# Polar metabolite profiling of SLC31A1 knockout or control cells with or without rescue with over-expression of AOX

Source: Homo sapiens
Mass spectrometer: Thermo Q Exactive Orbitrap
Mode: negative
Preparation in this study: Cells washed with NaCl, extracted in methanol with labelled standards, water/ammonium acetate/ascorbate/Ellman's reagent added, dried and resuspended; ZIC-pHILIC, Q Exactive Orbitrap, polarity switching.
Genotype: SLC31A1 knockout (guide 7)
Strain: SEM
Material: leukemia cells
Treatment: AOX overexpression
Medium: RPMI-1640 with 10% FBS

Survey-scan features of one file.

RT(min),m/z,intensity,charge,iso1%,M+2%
5.83,191.020,1.8e6,-,-,-
5.85,142.999,2.8e6,-,-,-
5.85,99.009,2.5e6,-,-,-
5.85,258.000,1.7e6,-,-,-
5.88,395.000,2.5e6,-,-,-
5.90,110.991,8.1e6,-,-,-
5.90,151.981,2.4e6,-,-,-
5.93,153.993,2.7e6,-,-,-
5.98,257.971,3.3e6,-,-,-
6.00,154.963,3.0e6,-,-,-
6.00,153.992,2.4e6,-,-,-
6.03,258.977,1.8e6,-,-,-
6.05,395.036,1.6e6,-,-,-
6.10,426.938,1.4e7,-,-,-
6.14,427.941,2.2e6,-,-,-
6.14,428.934,1.8e6,-,-,-
6.15,122.991,1.1e7,-,-,-
6.32,257.967,2.8e6,-,-,-
6.32,153.992,2.1e6,-,-,-
6.35,139.989,4.4e6,-,-,-
6.35,257.996,2.9e6,-,-,-
6.35,812.925,1.7e6,-,-,-
6.37,395.000,2.5e6,-,-,-
6.39,398.959,2.2e6,-,-,-
6.42,122.991,1.0e7,-,-,-
6.42,394.931,2.6e6,-,-,-
6.42,257.993,2.2e6,-,-,-
6.45,153.992,1.8e6,-,-,-
6.47,395.036,1.6e6,-,-,-
6.50,151.981,1.9e6,-,-,-
6.60,394.993,3.8e6,-,-,-
6.77,364.992,6.0e7,1,14,8
6.77,89.025,1.2e7,-,-,-
6.80,119.035,2.0e7,1,5,-
6.80,128.035,1.9e7,-,-,-
6.80,75.009,1.7e7,-,-,-
6.80,101.024,2.1e6,-,-,-
6.80,203.037,1.9e6,-,-,-
6.82,586.994,3.6e6,1,23,11
6.87,191.020,2.5e7,-,-,-
6.89,391.034,5.7e6,1,15,4
6.89,383.048,5.5e6,1,14,-
6.89,333.019,2.5e6,-,-,-
6.90,129.020,1.7e7,1,5,-
6.90,233.031,2.3e6,-,-,-
6.90,192.023,1.8e6,-,-,-
6.92,274.000,4.1e6,-,-,-
6.95,99.009,2.1e6,-,-,-
7.00,138.002,2.6e6,1,6,-
7.02,181.992,3.9e6,1,8,-
7.02,367.007,2.9e6,1,17,8
7.02,461.075,2.0e6,1,18,-
7.02,303.036,1.8e6,-,-,-
7.02,111.009,1.5e6,1,6,-
7.07,105.019,1.6e7,-,-,-
7.07,75.009,6.8e6,-,-,-
7.07,114.056,4.7e6,-,-,-
7.10,171.030,7.2e6,-,-,-
7.12,261.062,3.3e7,1,11,-
7.14,293.052,1.6e6,1,13,-
7.20,219.032,3.8e6,1,8,5
7.27,190.094,1.6e6,-,-,-
7.30,257.031,1.5e6,-,-,-
7.39,365.994,1.6e6,1,13,6
7.42,89.025,3.3e6,-,-,-
7.42,323.063,3.2e6,-,-,-
7.42,147.030,2.4e6,-,-,-
7.50,94.981,4.4e6,-,-,-
7.52,103.004,4.7e6,-,-,-
7.60,94.981,4.2e6,-,-,-
7.62,190.036,7.6e6,-,-,-
7.62,130.015,7.5e6,-,-,-
7.62,363.038,2.5e6,1,11,-
7.64,277.038,2.0e6,1,10,-
7.65,103.004,1.6e7,-,-,-
7.65,131.035,3.0e6,-,-,-
7.65,88.004,2.5e6,-,-,-
7.70,173.009,6.8e6,-,-,-
7.70,355.053,2.2e6,-,-,-
7.72,103.004,3.8e7,-,-,-
7.75,335.043,4.7e7,1,11,-
7.75,334.047,1.2e7,-,-,-
7.75,367.070,2.4e6,-,-,-
7.80,104.007,2.2e6,-,-,-
7.80,349.040,2.0e6,1,14,-
7.80,369.014,1.6e6,-,-,-
7.82,163.025,2.6e8,1,6,1
7.82,103.004,7.1e7,-,-,-
7.82,195.051,1.1e7,-,-,-
7.82,327.058,9.9e6,1,12,-
7.85,337.059,7.1e6,-,-,-
7.85,306.052,6.7e6,-,-,-
7.85,339.075,1.8e6,1,9,-
7.85,336.062,1.6e6,-,-,-
7.85,135.024,1.5e6,-,-,-
7.87,307.048,2.5e7,1,11,2
7.87,165.041,8.5e7,-,-,-
7.87,308.067,2.0e6,-,-,-
7.87,329.073,1.7e6,1,12,-
7.90,309.064,8.0e6,-,-,-
7.90,137.034,5.9e6,-,-,-
7.90,75.009,5.6e6,-,-,-
7.90,166.044,5.0e6,-,-,-
7.90,89.024,2.9e6,-,-,-
7.90,299.062,2.0e6,-,-,-
7.90,146.018,1.8e6,-,-,-
7.90,320.999,1.6e6,-,-,-
7.90,271.067,1.6e6,-,-,-
7.92,279.053,4.2e7,1,9,-
7.92,278.057,1.1e7,-,-,-
7.92,135.030,5.7e8,1,5,-
7.92,115.004,3.0e6,-,-,-
7.92,117.019,2.7e6,-,-,-
7.92,177.041,1.9e6,-,-,-
7.95,309.047,1.3e7,-,-,-
7.95,87.009,3.8e6,-,-,-
7.95,226.997,3.2e6,-,-,-
7.95,245.043,2.8e6,1,9,-
7.95,208.986,1.9e6,-,-,-
7.97,281.052,9.8e6,1,11,2
7.97,145.007,1.7e6,-,-,-
7.97,310.050,1.6e6,-,-,-
8.00,98.967,2.2e6,-,-,-
8.02,191.020,1.7e7,-,-,-
8.02,291.036,1.1e7,1,10,-
8.02,180.991,7.6e6,-,-,-
8.02,145.008,5.2e6,-,-,-
8.02,337.042,4.9e6,1,14,-
8.02,182.988,2.6e6,-,-,-
8.02,145.022,2.2e6,-,-,-
8.05,145.014,7.9e8,1,6,1
8.05,115.004,2.1e7,-,-,-
8.05,129.019,1.2e7,-,-,-
8.05,142.999,4.4e6,-,-,-
8.05,71.014,4.1e6,-,-,-
8.05,99.009,2.9e6,-,-,-
8.05,363.038,2.1e6,1,10,-
8.05,289.038,1.6e6,-,-,-
8.07,96.970,5.8e6,-,-,-
8.07,144.007,2.1e6,-,-,-
8.07,179.056,2.0e6,-,-,-
8.10,144.968,2.1e6,-,-,-
8.15,161.009,1.9e6,-,-,-
8.22,96.970,3.3e6,-,-,-
8.25,231.051,3.6e6,-,-,-
8.25,169.014,1.9e6,-,-,-
8.30,94.981,3.9e6,-,-,-
8.33,138.020,5.0e6,-,-,-
8.35,391.089,1.9e6,1,17,-
8.38,94.981,3.6e6,-,-,-
8.40,309.064,7.6e6,1,10,-
8.40,335.043,6.2e6,-,-,-
8.40,337.059,3.9e6,1,9,-
8.40,257.982,2.0e6,1,13,15
8.40,308.068,2.0e6,-,-,-
8.45,339.075,1.8e7,1,11,3
8.45,338.079,4.4e6,-,-,-
8.45,335.063,3.0e6,-,-,-
8.45,311.062,2.7e6,1,12,4
8.45,99.009,1.7e6,-,-,-
8.48,165.041,1.7e8,1,6,1
8.48,103.004,4.0e6,-,-,-
8.53,265.057,3.3e6,-,-,-
8.53,365.054,1.9e6,1,17,-
8.55,96.970,2.4e6,-,-,-
8.63,101.024,3.4e6,-,-,-
8.63,89.024,2.2e6,-,-,-
8.65,367.053,9.2e6,1,14,-
8.65,245.031,2.9e6,-,-,-
8.65,119.035,2.1e6,-,-,-
8.67,349.059,4.4e6,1,12,-
8.67,339.058,3.2e6,-,-,-
8.68,375.038,1.6e6,-,-,-
8.70,341.073,2.1e6,-,-,-
8.73,175.016,1.2e7,-,-,-
8.75,87.009,1.3e7,-,-,-
8.75,124.007,1.0e7,-,-,-
8.75,300.040,3.2e6,-,-,-
8.75,71.014,3.1e6,-,-,-
8.75,175.012,2.4e6,-,-,-
8.77,175.032,1.3e7,-,-,-
8.77,174.964,7.5e6,-,-,-
8.77,174.017,4.6e6,-,-,-
8.80,176.028,1.7e8,-,-,-
8.80,115.004,5.4e7,1,5,-
8.80,359.043,1.3e7,1,17,-
8.82,175.025,2.5e9,-,-,-
8.82,351.058,5.8e7,1,13,3
8.82,373.040,4.1e6,-,-,-
8.82,178.033,2.8e6,-,-,-
8.85,394.966,9.7e6,1,17,10
8.85,113.024,4.4e6,-,-,-
8.85,358.047,3.1e6,-,-,-
8.85,86.001,1.7e6,-,-,-
8.85,306.986,1.5e6,-,-,-
8.87,177.029,2.8e7,-,-,-
8.87,87.009,1.6e7,1,4,-
8.87,346.057,5.9e6,-,-,-
8.87,175.036,5.7e6,-,-,-
8.87,522.088,3.9e6,1,23,4
